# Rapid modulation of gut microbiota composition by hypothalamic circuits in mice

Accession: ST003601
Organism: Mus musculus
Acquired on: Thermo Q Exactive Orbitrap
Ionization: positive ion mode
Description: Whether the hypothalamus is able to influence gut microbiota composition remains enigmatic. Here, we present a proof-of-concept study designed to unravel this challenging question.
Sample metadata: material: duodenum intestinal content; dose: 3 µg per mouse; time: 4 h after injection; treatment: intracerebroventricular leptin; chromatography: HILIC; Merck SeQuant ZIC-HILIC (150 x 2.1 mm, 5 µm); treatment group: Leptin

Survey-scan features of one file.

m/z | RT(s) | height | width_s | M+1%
76.0394 | 1766 | 6.2e5 | 29 | -
83.0398 | 1766 | 3.7e5 | 48 | -
369.3510 | 1766 | 9.4e4 | 70 | -
83.0733 | 1766 | 7.0e4 | 45 | -
137.0458 | 1769 | 1.3e6 | 136 | -
74.0965 | 1769 | 8.7e5 | 51 | -
83.0628 | 1769 | 7.2e5 | 22 | -
61.0399 | 1769 | 5.9e5 | 61 | -
60.0810 | 1769 | 4.0e5 | 35 | -
104.0706 | 1775 | 9.4e5 | 29 | -
72.0809 | 1775 | 7.6e5 | 58 | -
108.0682 | 1775 | 6.4e5 | 35 | -
62.0603 | 1775 | 5.2e5 | 135 | -
82.0527 | 1775 | 7.9e4 | 19 | -
103.0947 | 1775 | 6.5e4 | 115 | -
183.8965 | 1775 | 3.4e4 | 26 | -
372.2894 | 1775 | 3.3e4 | 77 | -
88.0757 | 1779 | 5.7e5 | 110 | 6
60.0811 | 1779 | 4.1e5 | 52 | -
79.9898 | 1779 | 4.0e5 | 58 | -
123.0552 | 1785 | 7.1e5 | 155 | -
84.0575 | 1785 | 5.4e5 | 19 | -
90.0943 | 1788 | 4.0e4 | 48 | -
94.0525 | 1801 | 4.4e5 | 36 | -
96.0637 | 1801 | 4.3e5 | 36 | -
82.0481 | 1804 | 7.5e5 | 13 | -
108.0682 | 1804 | 6.6e5 | 52 | -
79.9898 | 1804 | 4.2e5 | 23 | -
74.0965 | 1814 | 7.8e5 | 29 | -
84.0443 | 1814 | 1.0e5 | 55 | -
114.0624 | 1814 | 9.3e4 | 97 | -
104.1069 | 1817 | 6.9e5 | 36 | 7
66.0340 | 1821 | 1.7e5 | 62 | -
83.0809 | 1824 | 1.8e5 | 32 | -
115.0695 | 1830 | 4.9e5 | 62 | -
83.0805 | 1830 | 1.7e5 | 13 | -
82.0527 | 1830 | 7.3e4 | 49 | -
132.0977 | 1830 | 3.9e4 | 116 | -
84.0807 | 1834 | 1.7e6 | 26 | -
88.0393 | 1834 | 1.1e6 | 280 | -
146.9803 | 1834 | 8.8e5 | 421 | -
74.0964 | 1834 | 8.4e5 | 16 | -
72.0808 | 1834 | 8.2e5 | 45 | -
130.1590 | 1834 | 7.6e5 | 93 | -
79.9898 | 1834 | 3.9e5 | 16 | -
114.0718 | 1834 | 3.4e4 | 113 | -
94.0525 | 1837 | 4.3e5 | 49 | -
167.0928 | 1837 | 3.0e4 | 62 | -
64.0160 | 1840 | 1.1e6 | 100 | -
83.0402 | 1840 | 2.2e5 | 23 | -
81.0425 | 1853 | 1.3e5 | 65 | -
83.0803 | 1859 | 1.9e5 | 32 | -
60.0810 | 1863 | 4.3e5 | 16 | -
81.0487 | 1863 | 5.3e4 | 16 | -
83.0676 | 1863 | 3.1e4 | 23 | -
376.2951 | 1863 | 3.0e4 | 68 | -
96.0637 | 1866 | 4.4e5 | 58 | -
66.0340 | 1866 | 1.9e5 | 26 | -
60.0810 | 1876 | 4.1e5 | 13 | -
146.9803 | 1879 | 1.1e6 | 45 | -
130.1590 | 1879 | 9.6e5 | 13 | -
76.0393 | 1882 | 5.2e5 | 16 | -
94.0525 | 1882 | 4.0e5 | 16 | -
108.0682 | 1885 | 6.2e5 | 48 | -
60.0811 | 1889 | 4.3e5 | 19 | -
84.0807 | 1892 | 1.8e6 | 107 | -
115.0695 | 1892 | 4.2e5 | 39 | -
81.0259 | 1892 | 3.9e4 | 52 | -
84.0574 | 1902 | 5.1e5 | 68 | -
82.0527 | 1902 | 8.7e4 | 71 | -
114.0621 | 1902 | 7.9e4 | 94 | -
202.1298 | 1902 | 3.1e4 | 146 | -
83.0685 | 1905 | 3.6e4 | 100 | -
66.0340 | 1911 | 1.9e5 | 81 | -
72.0808 | 1915 | 7.9e5 | 81 | -
132.1070 | 1915 | 3.6e4 | 133 | -
165.1121 | 1915 | 3.4e4 | 159 | -
130.1590 | 1918 | 1.2e6 | 52 | -
79.9897 | 1918 | 4.4e5 | 16 | -
82.0527 | 1918 | 7.8e4 | 48 | -
60.0810 | 1934 | 4.0e5 | 45 | -
84.0574 | 1937 | 4.8e5 | 55 | -
123.0996 | 1937 | 5.3e4 | 97 | -
83.0577 | 1940 | 3.6e5 | 29 | -
76.0394 | 1947 | 5.1e5 | 29 | -
146.9803 | 1950 | 1.3e6 | 84 | -
115.0695 | 1950 | 4.1e5 | 58 | -
130.1590 | 1953 | 1.4e6 | 23 | -
79.9898 | 1953 | 4.2e5 | 45 | -
108.0682 | 1956 | 6.0e5 | 48 | -
83.0399 | 1960 | 1.9e5 | 26 | -
